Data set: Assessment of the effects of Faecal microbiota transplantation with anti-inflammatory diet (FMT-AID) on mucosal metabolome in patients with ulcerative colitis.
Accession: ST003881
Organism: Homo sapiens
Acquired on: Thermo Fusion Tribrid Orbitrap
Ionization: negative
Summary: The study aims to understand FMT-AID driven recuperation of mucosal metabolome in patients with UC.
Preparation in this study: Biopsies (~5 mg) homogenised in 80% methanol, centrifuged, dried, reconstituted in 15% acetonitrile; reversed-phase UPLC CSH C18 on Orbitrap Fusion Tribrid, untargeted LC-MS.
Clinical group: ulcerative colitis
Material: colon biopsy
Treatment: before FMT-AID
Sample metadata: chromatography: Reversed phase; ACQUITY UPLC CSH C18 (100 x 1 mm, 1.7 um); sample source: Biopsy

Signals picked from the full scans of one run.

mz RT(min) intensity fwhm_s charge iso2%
91.0035 2.32 4.3e6 5 - -
128.0352 2.32 2.8e6 7 - -
103.0399 2.41 7.8e5 16 1 -
75.0086 2.44 7.0e5 64 - -
112.9855 2.44 6.1e5 32 - -
248.0541 2.47 1.7e5 14 1 -
171.0274 2.47 1.6e5 20 1 -
103.0399 2.50 8.6e5 18 1 -
91.0035 2.53 4.8e6 21 - -
89.0243 2.53 1.9e6 27 - -
112.9855 2.53 6.5e5 5 - -
130.0508 2.53 4.3e5 16 1 -
306.0581 2.56 8.1e5 23 1 -
359.0734 2.56 2.0e5 36 1 -
289.0679 2.59 3.7e6 18 1 1
243.0624 2.59 2.9e6 20 1 1
112.9855 2.59 7.0e5 5 - -
302.0454 2.59 6.6e5 21 1 5
279.0391 2.59 6.2e5 21 1 32
311.0498 2.59 2.8e5 16 1 -
341.0299 2.59 1.2e5 21 - -
91.0035 2.68 4.7e6 7 - -
112.9855 2.68 8.0e5 7 - -
91.0035 2.71 4.9e6 9 - -
75.0086 2.71 7.6e5 80 - -
174.9560 2.77 7.3e5 66 - -
174.0230 2.83 1.2e5 20 1 -
105.0192 2.91 1.8e5 119 - -
112.9854 2.94 8.2e5 18 - -
91.0035 2.97 5.1e6 14 - -
89.0243 2.97 1.9e6 35 - -
207.9312 3.00 3.0e5 98 - -
91.0035 3.12 5.0e6 5 - -
116.9284 3.33 1.1e6 9 - -
282.0845 3.33 4.9e5 20 1 -
267.0737 3.36 5.9e6 18 1 1
335.0611 3.36 5.5e5 20 1 1
535.1545 3.36 1.5e5 12 1 -
303.0504 3.36 1.5e5 20 1 30
330.0693 3.36 1.4e5 14 1 -
